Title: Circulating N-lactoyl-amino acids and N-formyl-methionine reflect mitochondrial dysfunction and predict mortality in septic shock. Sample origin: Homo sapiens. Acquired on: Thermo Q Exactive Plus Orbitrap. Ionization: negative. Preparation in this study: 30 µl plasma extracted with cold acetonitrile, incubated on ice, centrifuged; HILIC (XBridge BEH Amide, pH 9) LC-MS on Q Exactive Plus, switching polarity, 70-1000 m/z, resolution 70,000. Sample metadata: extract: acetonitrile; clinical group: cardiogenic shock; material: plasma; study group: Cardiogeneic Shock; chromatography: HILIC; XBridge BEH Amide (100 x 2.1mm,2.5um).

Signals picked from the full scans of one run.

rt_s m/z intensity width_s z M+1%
285 797.096 1.1e5 7 - -
285 403.122 8.1e4 6 - -
285 305.039 7.6e4 6 - -
285 106.044 5.4e4 6 - -
285 201.113 4.8e4 9 - -
285 297.146 4.1e4 5 - -
285 199.098 3.8e4 5 - -
285 88.988 3.7e4 14 - -
286 365.072 4.4e5 8 1 11
286 112.015 2.6e5 12 - -
286 122.000 2.5e5 9 - -
286 214.102 2.5e5 6 - -
286 322.066 2.1e5 7 - -
286 166.003 1.4e5 8 - -
286 343.188 1.4e5 6 - -
286 466.206 1.1e5 6 - -
286 107.051 6.2e4 5 - -
286 396.120 4.6e4 6 - -
286 205.119 3.5e4 11 - -
286 127.051 3.4e4 31 - -
286 94.005 3.3e4 42 - -
287 385.088 4.8e5 7 1 15
287 262.070 4.8e5 7 1 12
287 111.031 3.0e5 11 - -
287 360.130 2.8e5 7 - -
287 140.023 1.8e5 9 - -
287 157.051 1.6e5 7 - -
287 163.040 1.6e5 7 - -
287 383.123 1.5e5 5 - -
287 180.075 1.3e5 7 - -
287 590.110 1.3e5 6 - -
287 180.074 1.0e5 7 - -
287 202.049 9.9e4 7 - -
287 319.143 9.7e4 5 - -
287 397.116 9.3e4 18 - -
287 181.064 9.2e4 6 - -
287 351.111 8.9e4 7 - -
287 113.061 8.7e4 7 - -
287 179.987 7.9e4 6 - -
287 119.050 7.9e4 6 - -
287 208.062 6.2e4 6 - -
287 93.035 5.4e4 7 - -
287 526.130 5.1e4 7 - -
287 460.986 4.0e4 8 - -
287 162.056 3.6e4 9 - -
287 158.939 3.3e4 11 - -
288 524.101 2.3e5 5 - -
288 445.012 2.1e5 11 - -
288 238.026 2.0e5 8 - -
288 280.084 1.4e5 7 - -
288 277.074 1.4e5 7 - -
288 258.075 1.4e5 7 - -
288 319.080 1.3e5 6 - -
288 99.020 1.3e5 259 - -
288 267.010 1.2e5 11 - -
288 317.115 1.0e5 5 - -
288 410.148 8.7e4 6 - -
288 447.009 7.9e4 9 - -
288 344.073 4.8e4 6 - -
288 299.968 4.4e4 12 - -
288 467.091 3.8e4 6 - -
288 157.062 3.8e4 14 - -
288 122.033 3.4e4 47 - -
290 239.991 6.5e5 13 1 9
290 196.062 1.8e5 7 - -
290 217.083 1.8e5 7 - -
290 136.040 1.5e5 7 - -
290 92.928 1.0e5 8 - -
290 221.952 8.9e4 8 - -
290 426.973 7.3e4 6 - -
290 297.949 4.9e4 7 - -
290 404.991 4.6e4 9 - -
290 122.036 3.7e4 30 - -
290 127.077 3.6e4 20 - -
290 373.044 3.6e4 13 - -
290 166.029 3.6e4 6 - -
290 299.947 3.6e4 9 - -
291 134.028 5.8e5 7 - -
291 339.092 2.6e5 9 - -
291 534.050 1.9e5 5 - -
291 146.025 1.3e5 62 - -
291 171.030 7.7e4 5 - -
291 141.031 6.9e4 17 - -
291 165.023 5.8e4 9 - -
291 217.038 5.6e4 7 - -
291 215.104 5.5e4 8 - -
291 182.003 5.1e4 11 - -
291 128.045 4.2e4 37 - -
292 198.075 4.9e5 7 - -
292 156.053 2.9e5 15 - -
292 326.088 2.3e5 7 - -
292 296.135 1.8e5 6 - -
292 333.057 1.6e5 7 - -
292 156.064 1.3e5 6 - -
292 185.994 1.1e5 11 - -
292 189.040 1.1e5 14 - -
292 326.110 1.1e5 12 - -
292 136.007 9.3e4 9 - -
292 386.988 9.3e4 5 - -
292 345.003 9.2e4 6 - -
292 200.969 8.5e4 8 - -
292 204.088 6.8e4 9 - -
292 208.935 6.1e4 15 - -
292 112.937 6.0e4 11 - -
292 255.133 5.3e4 5 - -
292 214.049 4.4e4 5 - -
292 192.034 4.3e4 12 - -
292 187.098 3.8e4 23 - -
292 140.047 3.4e4 7 - -
293 87.009 5.2e5 37 - -
293 227.961 5.0e5 6 - -
293 98.025 4.1e5 40 - -
293 307.047 3.7e5 6 - -
293 74.025 3.1e5 14 - -
293 476.025 3.1e5 6 - -
293 257.078 2.0e5 6 - -
293 174.077 1.8e5 7 - -
293 150.017 1.6e5 7 - -
293 210.039 1.3e5 9 - -
293 334.095 1.2e5 5 - -
293 206.961 1.1e5 6 - -
293 284.078 9.5e4 7 - -
293 346.966 9.1e4 5 - -
293 365.090 8.3e4 12 - -
293 119.976 7.5e4 5 - -
293 84.046 7.4e4 9 - -
293 194.906 7.0e4 15 - -
293 134.047 6.3e4 48 - -
293 80.965 6.3e4 5 - -
293 164.012 5.8e4 6 - -
293 361.008 5.6e4 13 - -
293 343.995 4.8e4 17 - -
293 152.036 4.2e4 13 - -
294 79.957 6.8e5 8 - -
294 281.068 6.2e5 7 - -
294 418.001 3.8e5 7 - -
294 275.032 2.8e5 7 - -
294 125.007 2.7e5 8 - -
294 521.033 2.5e5 5 - -
294 543.015 2.1e5 5 - -
294 88.041 2.1e5 7 - -
294 129.032 1.7e5 6 - -
294 564.997 1.7e5 5 - -
294 499.052 1.7e5 5 - -
294 251.018 1.1e5 5 - -
294 285.095 1.1e5 7 - -
294 396.019 9.3e4 5 - -
294 353.008 7.1e4 5 - -
294 433.975 5.2e4 5 - -
294 580.972 4.1e4 5 - -
294 156.002 3.7e4 48 - -
296 292.141 5.1e5 13 1 12
296 158.046 4.1e5 7 - -
296 286.978 2.4e5 7 - -
296 164.000 1.6e5 7 - -
296 127.988 1.4e5 6 - -
296 417.155 1.4e5 5 - -
296 125.004 1.2e5 8 - -
296 183.963 1.2e5 11 - -
296 337.095 1.1e5 9 - -
296 310.115 1.0e5 6 - -
296 482.124 8.6e4 5 - -
296 328.963 8.2e4 7 - -
296 128.045 5.8e4 7 - -
296 175.019 5.0e4 5 - -
296 174.105 3.6e4 6 - -
297 206.011 3.9e5 12 - -
297 298.161 2.4e5 12 - -
297 208.985 2.0e5 7 - -
297 357.111 2.0e5 5 - -
297 172.098 1.1e5 11 - -
297 124.054 9.6e4 8 - -
297 338.110 8.7e4 7 - -
297 255.088 8.7e4 12 - -
297 288.014 8.5e4 8 - -
297 334.082 7.9e4 6 - -
297 306.087 5.1e4 8 - -
298 293.069 6.9e5 6 - -
298 102.056 5.0e5 7 - -
298 181.966 3.8e5 11 - -
298 349.126 2.0e5 11 - -
298 292.073 1.8e5 5 - -
298 141.011 4.8e4 6 - -
299 144.067 4.0e5 8 - -
299 299.089 2.7e5 5 - -
299 105.038 2.0e5 5 - -
299 158.119 9.6e4 5 - -
299 205.995 4.8e4 13 - -
299 100.946 4.0e4 7 - -
300 116.973 4.7e5 5 - -
300 92.928 4.7e5 6 - -
300 245.044 4.5e5 6 - -
300 261.029 4.3e5 9 - -
300 193.018 1.7e5 15 - -
300 247.041 1.6e5 8 - -
300 118.970 1.6e5 10 - -
300 355.146 8.0e4 7 - -
300 230.115 3.7e4 5 - -
301 128.072 5.0e5 7 - -
301 84.951 3.4e5 13 - -
